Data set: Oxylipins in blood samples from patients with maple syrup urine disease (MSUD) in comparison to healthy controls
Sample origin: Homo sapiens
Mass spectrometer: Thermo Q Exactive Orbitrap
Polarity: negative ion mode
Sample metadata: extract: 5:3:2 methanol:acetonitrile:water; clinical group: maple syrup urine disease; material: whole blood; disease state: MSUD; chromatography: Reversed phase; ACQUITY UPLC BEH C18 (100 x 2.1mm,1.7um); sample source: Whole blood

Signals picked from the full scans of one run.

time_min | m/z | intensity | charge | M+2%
0.88 | 354.061 | 8.2e5 | - | -
0.89 | 348.001 | 1.7e6 | 1 | -
0.89 | 229.012 | 1.3e6 | - | -
0.89 | 342.000 | 1.2e6 | 1 | -
0.89 | 565.048 | 7.5e5 | 1 | -
0.90 | 134.893 | 1.6e6 | - | -
0.91 | 348.044 | 2.0e6 | - | -
0.91 | 259.023 | 1.2e6 | - | -
0.91 | 339.992 | 9.0e5 | 1 | -
0.91 | 445.019 | 6.4e5 | - | -
0.91 | 115.039 | 3.8e7 | 1 | 1
0.92 | 181.050 | 6.4e6 | 1 | -
0.92 | 302.908 | 7.4e5 | - | -
0.92 | 197.807 | 6.3e5 | - | -
0.93 | 369.006 | 1.8e6 | - | -
0.94 | 363.120 | 1.9e6 | 1 | -
0.94 | 163.062 | 8.8e5 | - | -
0.94 | 130.040 | 8.4e5 | - | -
0.94 | 106.040 | 8.3e6 | 1 | -
0.94 | 109.039 | 3.2e6 | - | -
0.94 | 136.050 | 1.4e6 | 1 | -
0.94 | 122.035 | 1.4e6 | - | -
0.94 | 148.050 | 1.2e6 | - | -
0.94 | 125.034 | 9.5e5 | - | -
0.94 | 132.055 | 9.5e5 | - | -
0.94 | 134.035 | 8.4e5 | - | -
0.94 | 124.050 | 7.7e5 | - | -
0.94 | 110.035 | 7.5e5 | - | -
0.94 | 121.039 | 7.5e5 | - | -
0.94 | 107.024 | 7.4e5 | - | -
0.94 | 107.035 | 7.4e5 | - | -
0.94 | 145.051 | 7.2e5 | - | -
0.94 | 140.045 | 6.9e5 | - | -
0.94 | 121.051 | 6.4e5 | - | -
0.95 | 186.055 | 1.1e6 | - | -
0.95 | 142.065 | 1.5e6 | - | -
1.00 | 243.171 | 6.1e5 | - | -
1.01 | 182.045 | 4.7e6 | 1 | -
1.01 | 123.031 | 2.0e6 | 1 | -
1.01 | 126.055 | 8.0e5 | - | -
1.01 | 250.033 | 6.3e5 | - | -
1.01 | 138.055 | 3.0e7 | 1 | -
1.03 | 190.054 | 1.1e7 | 1 | 5
1.05 | 264.952 | 1.8e7 | - | -
1.05 | 247.013 | 1.3e6 | 1 | -
1.05 | 273.075 | 1.3e6 | 1 | -
1.05 | 237.014 | 1.0e6 | - | -
1.05 | 319.071 | 9.4e5 | 1 | -
1.05 | 215.032 | 8.5e5 | - | -
1.05 | 360.971 | 8.5e5 | - | -
1.05 | 391.129 | 7.3e5 | 1 | -
1.06 | 117.054 | 2.7e8 | 1 | 1
1.06 | 118.058 | 1.6e7 | 1 | 1
1.07 | 188.986 | 5.4e6 | 1 | 4
1.07 | 257.101 | 4.5e6 | 1 | -
1.07 | 185.042 | 2.1e6 | 1 | -
1.07 | 175.013 | 1.9e6 | - | -
1.07 | 164.082 | 9.6e5 | - | -
1.07 | 237.005 | 6.7e5 | - | -
1.07 | 125.071 | 9.4e5 | - | -
1.07 | 229.069 | 7.2e5 | - | -
1.08 | 172.039 | 9.2e5 | - | -
1.08 | 351.998 | 6.3e5 | - | -
1.08 | 166.098 | 6.6e5 | - | -
1.08 | 159.066 | 6.4e5 | - | -
1.09 | 377.136 | 2.1e6 | 1 | -
1.10 | 411.140 | 1.1e6 | 2 | -
1.11 | 172.990 | 4.0e6 | 1 | 5
1.11 | 460.176 | 2.2e6 | 1 | -
1.11 | 263.104 | 1.9e6 | 1 | -
1.11 | 344.183 | 6.5e5 | - | -
1.12 | 116.927 | 7.6e6 | - | -
1.12 | 203.001 | 7.0e5 | - | -
1.13 | 212.002 | 2.3e6 | 1 | 5
1.14 | 187.014 | 6.3e5 | - | -
1.14 | 129.049 | 6.4e5 | - | -
1.15 | 116.927 | 7.7e6 | - | -
1.16 | 180.066 | 1.1e6 | 1 | -
1.16 | 224.056 | 2.7e6 | 1 | -
1.17 | 359.125 | 7.5e6 | 1 | 3
1.17 | 178.050 | 1.8e7 | 1 | -
1.17 | 134.060 | 1.4e6 | 1 | -
1.17 | 246.038 | 6.6e5 | - | -
1.18 | 241.119 | 7.5e5 | 1 | -
1.21 | 116.927 | 7.5e6 | - | -
1.22 | 129.054 | 1.5e8 | 1 | 1
1.22 | 197.042 | 2.2e6 | 1 | -
1.22 | 281.101 | 1.7e6 | 1 | -
1.22 | 259.014 | 1.2e6 | 1 | -
1.22 | 187.013 | 1.0e6 | - | -
1.22 | 241.069 | 6.6e5 | - | -
1.23 | 166.974 | 1.8e6 | 1 | -
1.24 | 131.070 | 1.0e6 | 1 | -
1.24 | 265.955 | 6.6e5 | - | -
1.28 | 556.245 | 1.7e6 | 1 | -
1.33 | 208.061 | 2.5e6 | - | -
1.33 | 286.934 | 1.8e6 | - | -
1.33 | 363.869 | 1.1e6 | - | -
1.41 | 113.071 | 1.1e6 | - | -
1.41 | 140.070 | 6.8e5 | - | -
1.44 | 121.028 | 2.6e6 | 1 | -
1.45 | 116.927 | 7.1e6 | - | -
1.48 | 155.082 | 1.2e6 | - | -
1.48 | 127.086 | 7.9e5 | - | -
1.53 | 116.927 | 7.1e6 | - | -
1.54 | 462.192 | 3.8e6 | 1 | -
1.57 | 187.006 | 4.6e6 | 1 | 5
1.58 | 131.070 | 1.9e7 | 1 | 1
1.58 | 199.058 | 6.9e5 | - | -
1.60 | 178.098 | 1.5e6 | 1 | -
1.75 | 150.066 | 1.6e6 | - | -
1.75 | 123.055 | 9.0e5 | - | -
1.75 | 127.050 | 6.7e5 | - | -
1.77 | 120.055 | 1.1e6 | 1 | -
1.77 | 163.062 | 8.2e5 | - | -
1.78 | 116.927 | 8.6e6 | - | -
1.78 | 165.055 | 6.7e5 | 1 | -
1.81 | 434.160 | 7.0e6 | 1 | 3
1.82 | 106.040 | 7.7e6 | - | -
1.84 | 210.077 | 7.8e5 | - | -
1.84 | 107.035 | 7.3e5 | - | -
1.84 | 145.051 | 6.5e5 | - | -
1.84 | 116.927 | 8.8e6 | - | -
1.85 | 204.066 | 8.3e5 | 1 | -
1.89 | 168.988 | 1.3e6 | - | -
1.89 | 212.979 | 6.1e5 | - | -
1.89 | 116.927 | 9.3e6 | - | -
1.90 | 238.072 | 1.8e6 | 1 | -
1.93 | 359.125 | 1.5e7 | 1 | 3
1.93 | 381.107 | 1.2e6 | 1 | -
1.96 | 116.927 | 9.4e6 | - | -
1.96 | 254.067 | 2.7e6 | 1 | -
1.96 | 504.203 | 7.6e5 | 1 | -
1.97 | 130.086 | 5.7e6 | 1 | -
1.97 | 116.070 | 1.6e6 | 1 | -
1.97 | 117.927 | 1.1e6 | 1 | -
1.97 | 534.213 | 6.8e5 | 1 | -
1.97 | 469.140 | 7.7e5 | 1 | -
1.98 | 478.187 | 6.6e5 | 1 | -
1.99 | 516.202 | 1.2e6 | - | -
1.99 | 434.197 | 1.1e6 | 1 | -
2.00 | 499.187 | 2.5e6 | 1 | 3
2.03 | 144.044 | 4.4e6 | 1 | -
2.03 | 224.062 | 8.1e5 | 2 | -
2.04 | 617.737 | 1.1e6 | 2 | -
2.04 | 238.072 | 5.4e6 | 1 | -
2.06 | 434.197 | 9.3e5 | 1 | -
2.06 | 343.140 | 8.4e5 | 1 | -
2.08 | 432.181 | 1.9e7 | 1 | 3
2.08 | 187.097 | 3.2e6 | 1 | -
2.08 | 454.163 | 1.7e6 | 1 | -
2.08 | 306.077 | 1.4e6 | 1 | 5
2.10 | 460.176 | 6.1e6 | 1 | 2
2.10 | 143.070 | 1.5e6 | 1 | -
2.11 | 492.202 | 1.0e6 | 1 | -
2.12 | 474.192 | 3.4e6 | 1 | 3
2.12 | 297.135 | 7.8e5 | 1 | -
2.12 | 548.229 | 6.2e5 | 1 | -
2.14 | 474.156 | 6.6e5 | 1 | -
2.15 | 189.112 | 4.0e6 | 1 | -
2.16 | 134.046 | 3.1e6 | - | -
2.16 | 112.984 | 1.9e6 | - | -
2.17 | 693.869 | 6.6e5 | 2 | -
2.19 | 313.120 | 5.8e6 | 1 | 2
2.19 | 158.974 | 2.0e6 | - | -
2.19 | 331.130 | 6.9e5 | 1 | -
2.21 | 500.208 | 1.3e6 | 1 | 3
2.22 | 389.136 | 1.7e6 | 1 | -
2.23 | 255.114 | 1.4e6 | 1 | -
2.24 | 116.927 | 7.8e6 | - | -
2.24 | 158.975 | 2.1e6 | - | -
2.25 | 134.060 | 7.1e6 | 1 | -
2.25 | 134.046 | 3.0e6 | - | -
2.25 | 178.050 | 3.6e6 | 1 | -
2.26 | 189.113 | 8.0e5 | 1 | -
2.26 | 488.208 | 6.6e5 | 1 | -
2.27 | 313.120 | 7.0e6 | 1 | 2
2.29 | 530.218 | 1.3e6 | - | -
2.29 | 171.102 | 6.4e5 | 1 | -
2.31 | 145.086 | 7.8e6 | 1 | 1
2.32 | 134.060 | 6.0e6 | 1 | -
2.32 | 178.050 | 4.2e6 | 1 | -
2.32 | 143.107 | 8.4e5 | 1 | -
2.33 | 458.197 | 1.1e6 | 1 | -
2.33 | 498.192 | 8.7e5 | 1 | -
2.34 | 446.197 | 1.6e6 | 1 | 3
2.34 | 134.046 | 3.0e6 | - | -
2.34 | 158.975 | 2.2e6 | - | -
2.35 | 162.055 | 3.9e6 | 1 | -
2.38 | 201.113 | 8.1e5 | 1 | -
2.43 | 313.120 | 2.7e6 | 1 | 2
2.45 | 271.109 | 1.4e6 | 1 | -
2.46 | 158.976 | 2.1e6 | - | -
2.48 | 502.223 | 2.7e6 | 1 | 3
2.48 | 259.112 | 2.6e6 | 1 | 5
2.48 | 225.124 | 7.3e5 | 1 | -
2.48 | 159.102 | 6.9e5 | 1 | -
2.49 | 228.160 | 6.1e5 | 1 | -
2.52 | 424.155 | 4.6e6 | 1 | 4
2.57 | 158.976 | 2.0e6 | - | -
2.57 | 116.927 | 6.6e6 | - | -
2.59 | 313.120 | 4.3e6 | 1 | 2
2.60 | 174.955 | 5.5e6 | - | -
2.60 | 158.976 | 2.1e6 | - | -
2.60 | 171.102 | 8.8e5 | 1 | -
2.65 | 208.061 | 7.6e6 | 1 | -
2.65 | 164.071 | 6.8e6 | 1 | -
2.66 | 367.159 | 2.8e6 | 1 | 4
2.66 | 158.975 | 2.1e6 | - | -
2.67 | 313.120 | 3.3e6 | 1 | 2
2.67 | 192.066 | 8.6e5 | 1 | -
2.75 | 116.927 | 6.5e6 | - | -
2.75 | 472.212 | 1.1e6 | 1 | -
2.78 | 369.174 | 7.3e5 | 1 | 5
2.78 | 158.975 | 2.1e6 | - | -
2.78 | 115.075 | 1.1e6 | 1 | -
2.79 | 242.176 | 5.1e6 | 1 | 1
2.79 | 159.102 | 6.3e5 | 1 | -
2.80 | 157.086 | 1.1e6 | 1 | -
2.83 | 169.086 | 1.7e6 | 1 | -
2.91 | 127.112 | 8.5e5 | 1 | -
2.91 | 171.102 | 7.7e5 | 1 | -
2.95 | 369.174 | 2.0e6 | 1 | 4
2.95 | 267.114 | 6.1e5 | 1 | -
2.96 | 112.984 | 2.4e6 | - | -
2.96 | 158.976 | 2.1e6 | - | -
2.96 | 174.955 | 5.8e6 | - | -
2.98 | 221.082 | 1.1e6 | 1 | -
3.01 | 162.892 | 7.4e5 | - | -
3.01 | 158.976 | 2.3e6 | - | -
3.03 | 659.172 | 6.9e5 | 1 | 9
3.04 | 329.234 | 1.5e6 | 1 | 3
3.04 | 267.114 | 1.1e6 | 1 | -
3.06 | 229.144 | 6.6e5 | 1 | -
3.10 | 158.976 | 2.0e6 | - | -
3.21 | 116.927 | 5.5e6 | - | -
3.21 | 158.975 | 2.1e6 | - | -
3.27 | 158.976 | 2.0e6 | - | -
3.37 | 239.059 | 1.0e7 | 1 | 10
3.37 | 223.028 | 6.9e6 | 1 | 10
3.38 | 158.976 | 2.1e6 | - | -
3.38 | 240.058 | 1.3e6 | 1 | 7
3.38 | 189.007 | 1.2e6 | 1 | -
3.38 | 224.027 | 9.8e5 | 1 | 6
3.44 | 243.160 | 7.0e5 | 1 | -
3.48 | 116.927 | 5.2e6 | - | -
3.50 | 191.107 | 7.4e5 | 1 | -
3.63 | 447.135 | 3.0e6 | 1 | 3
3.69 | 448.307 | 2.4e6 | 1 | 5
3.71 | 371.173 | 6.3e5 | 1 | -
3.73 | 459.203 | 2.2e6 | 1 | 5
3.73 | 293.176 | 1.7e6 | 1 | 2
3.73 | 211.133 | 1.2e6 | 1 | -
3.74 | 158.975 | 2.3e6 | - | -
3.75 | 475.198 | 8.3e5 | 1 | 6
3.75 | 257.176 | 6.8e5 | 1 | -
3.76 | 412.967 | 6.6e5 | 1 | -
3.76 | 368.977 | 6.3e5 | 1 | -
3.81 | 448.307 | 1.5e6 | 1 | 4
3.84 | 459.203 | 1.0e7 | 1 | 5
3.84 | 449.174 | 7.6e5 | - | -
3.85 | 194.082 | 1.2e6 | 1 | -
3.85 | 267.124 | 1.9e6 | 1 | -
3.89 | 431.184 | 1.2e7 | 1 | 4
3.89 | 158.975 | 2.6e6 | - | -
3.89 | 421.156 | 9.0e5 | 1 | 32
3.90 | 311.223 | 1.5e6 | 1 | 2
4.01 | 157.122 | 2.1e6 | 1 | -
4.02 | 313.079 | 9.4e5 | - | -
4.08 | 350.211 | 1.7e6 | 1 | 2
4.10 | 233.155 | 6.8e5 | 1 | -
4.12 | 391.286 | 1.2e6 | 1 | 4
4.12 | 295.228 | 1.7e6 | 1 | 2
4.13 | 158.975 | 2.2e6 | - | -
4.14 | 468.333 | 3.1e6 | 1 | 5
4.14 | 279.233 | 2.6e6 | 1 | 2
4.14 | 536.321 | 9.1e5 | 1 | 5
4.14 | 657.780 | 8.2e5 | 2 | -
4.14 | 277.145 | 7.2e5 | 1 | -
4.20 | 376.226 | 6.4e6 | 1 | 2
4.20 | 444.214 | 6.9e5 | 1 | -
4.21 | 112.984 | 1.5e6 | - | -
4.24 | 112.984 | 1.6e6 | - | -
4.27 | 171.138 | 6.2e5 | 1 | -
4.29 | 444.333 | 3.4e6 | 1 | 4
4.29 | 255.233 | 2.6e6 | 1 | 1
4.29 | 512.321 | 9.6e5 | 1 | 5
4.30 | 295.228 | 2.5e6 | 1 | 2
4.30 | 293.213 | 7.4e5 | 1 | -
4.31 | 364.226 | 6.6e5 | 1 | -
4.33 | 158.974 | 2.3e6 | - | -
4.33 | 112.984 | 1.4e6 | - | -
4.34 | 265.148 | 8.7e6 | 1 | 4
4.34 | 319.228 | 7.5e5 | 1 | -
4.36 | 470.349 | 6.2e6 | 1 | 5
4.36 | 281.249 | 4.5e6 | 1 | 2
4.36 | 538.336 | 1.4e6 | 1 | 6
4.36 | 297.153 | 3.5e6 | 1 | 2
4.38 | 498.263 | 1.5e6 | 1 | 5
4.38 | 512.299 | 2.1e6 | 1 | 5
4.40 | 116.927 | 3.7e6 | - | -
4.40 | 115.919 | 1.1e6 | - | -
4.41 | 297.244 | 2.0e6 | 1 | 2
4.46 | 319.228 | 2.2e6 | 1 | 3
4.46 | 112.984 | 1.5e6 | - | -
4.48 | 538.315 | 1.9e6 | 1 | 5
4.50 | 588.331 | 1.2e6 | 1 | 7
4.53 | 612.331 | 1.1e6 | 1 | 8
4.53 | 564.331 | 3.2e6 | 1 | 6
4.55 | 116.927 | 3.4e6 | - | -
4.55 | 309.174 | 1.7e6 | 1 | -
4.55 | 450.263 | 9.1e5 | 1 | 3
4.56 | 378.241 | 4.2e7 | 1 | 3
4.56 | 446.229 | 3.0e6 | 1 | 4
4.56 | 297.243 | 2.7e6 | 1 | 2
4.56 | 757.490 | 1.7e6 | 1 | 11
4.58 | 500.278 | 6.7e6 | 1 | 5
4.58 | 588.331 | 7.6e6 | 1 | 7
4.58 | 158.974 | 2.5e6 | - | -
4.59 | 524.278 | 5.6e6 | 1 | 6
4.61 | 476.278 | 1.1e6 | 1 | 3
4.61 | 544.268 | 7.6e5 | 1 | 5
4.61 | 311.169 | 9.8e6 | 1 | 4
4.63 | 564.331 | 2.1e7 | 1 | 6
4.63 | 632.318 | 1.6e6 | 1 | 7
4.63 | 526.315 | 1.6e6 | 1 | 4
4.63 | 554.302 | 8.1e5 | 1 | 33
4.63 | 504.309 | 7.3e5 | 1 | -
4.64 | 353.200 | 8.8e5 | 1 | 5
4.65 | 311.202 | 1.6e6 | 1 | 3
4.66 | 500.278 | 3.9e7 | 1 | 5
4.66 | 568.266 | 3.1e6 | 1 | 5
4.66 | 526.294 | 1.4e6 | 1 | -
4.69 | 476.278 | 7.9e6 | 1 | 4
4.69 | 544.268 | 4.6e6 | 1 | 5
4.69 | 472.364 | 1.5e6 | 1 | 5
4.69 | 283.264 | 9.4e5 | 1 | -
4.71 | 619.289 | 1.4e6 | 1 | 7
4.71 | 112.984 | 1.1e6 | - | -
4.72 | 380.257 | 1.5e7 | 1 | 3
4.72 | 448.245 | 1.2e6 | 1 | 3
4.74 | 392.257 | 1.0e6 | 1 | -
4.74 | 520.268 | 8.1e5 | 1 | 5
4.74 | 526.294 | 6.7e6 | 1 | 6
4.76 | 664.384 | 7.9e5 | 1 | 9
4.78 | 540.331 | 1.7e7 | 1 | 5
4.78 | 608.319 | 1.4e6 | 1 | 4
4.78 | 530.302 | 7.8e5 | 1 | 27
4.78 | 480.309 | 6.6e5 | 1 | 5
4.79 | 590.347 | 1.6e6 | 1 | 7
4.79 | 570.284 | 8.3e5 | 1 | 7
4.82 | 528.273 | 7.1e5 | 1 | 4
4.83 | 608.357 | 3.3e6 | 1 | 7
4.83 | 199.170 | 9.1e5 | 1 | -
4.83 | 594.342 | 7.4e5 | 1 | 5
4.83 | 112.984 | 1.1e6 | - | -
4.83 | 726.421 | 6.3e5 | 1 | 8
4.87 | 452.278 | 2.7e6 | 1 | 4
4.87 | 325.184 | 8.2e6 | 1 | 4
4.87 | 502.294 | 1.5e6 | 1 | 4
4.87 | 566.346 | 1.4e6 | 1 | 6
4.88 | 608.318 | 2.0e6 | - | -
4.90 | 540.330 | 7.4e7 | 1 | 5
4.90 | 480.309 | 3.2e6 | 1 | 4
4.90 | 293.179 | 2.8e6 | 1 | 5
4.90 | 530.302 | 2.2e6 | 1 | 30
4.90 | 566.310 | 1.4e6 | 1 | 5
4.92 | 638.368 | 1.9e6 | 1 | 8
4.92 | 457.236 | 8.6e5 | 1 | 5
4.92 | 546.284 | 6.3e5 | 1 | 6
4.95 | 650.404 | 7.2e5 | 1 | 9
4.97 | 478.294 | 2.7e6 | 1 | 3
4.97 | 528.310 | 1.6e6 | 1 | 3
4.97 | 433.236 | 8.0e5 | 1 | 4
4.98 | 594.342 | 7.7e5 | 1 | -
4.98 | 452.278 | 2.3e7 | 1 | 4
4.98 | 520.266 | 1.0e6 | 1 | -
4.98 | 592.326 | 8.6e5 | 1 | -
4.99 | 566.346 | 1.3e7 | 1 | 6
4.99 | 634.334 | 7.2e5 | 1 | 6
5.00 | 116.927 | 2.6e6 | - | -
5.02 | 666.400 | 6.2e5 | 1 | -
5.03 | 664.420 | 1.2e6 | 1 | 8
5.03 | 496.268 | 9.3e5 | 1 | 5
5.04 | 492.220 | 1.1e6 | 2 | -
5.04 | 571.289 | 1.0e6 | - | -
5.04 | 115.919 | 1.0e6 | - | -
5.04 | 506.235 | 9.8e5 | 2 | -
5.05 | 116.927 | 3.1e6 | - | -
5.05 | 528.310 | 7.5e6 | 1 | 5
5.07 | 478.294 | 2.1e7 | 1 | 4
5.07 | 546.282 | 1.2e6 | 1 | 5
5.07 | 550.315 | 7.3e5 | 1 | 6
5.07 | 576.331 | 6.3e5 | 1 | -
5.10 | 554.346 | 1.3e6 | 1 | 6
5.10 | 680.415 | 1.3e6 | 1 | 9
5.10 | 524.336 | 1.1e6 | 1 | -
5.11 | 681.297 | 1.4e7 | 1 | 9
5.11 | 671.268 | 6.9e5 | 1 | 34
5.12 | 112.984 | 1.1e6 | 1 | -
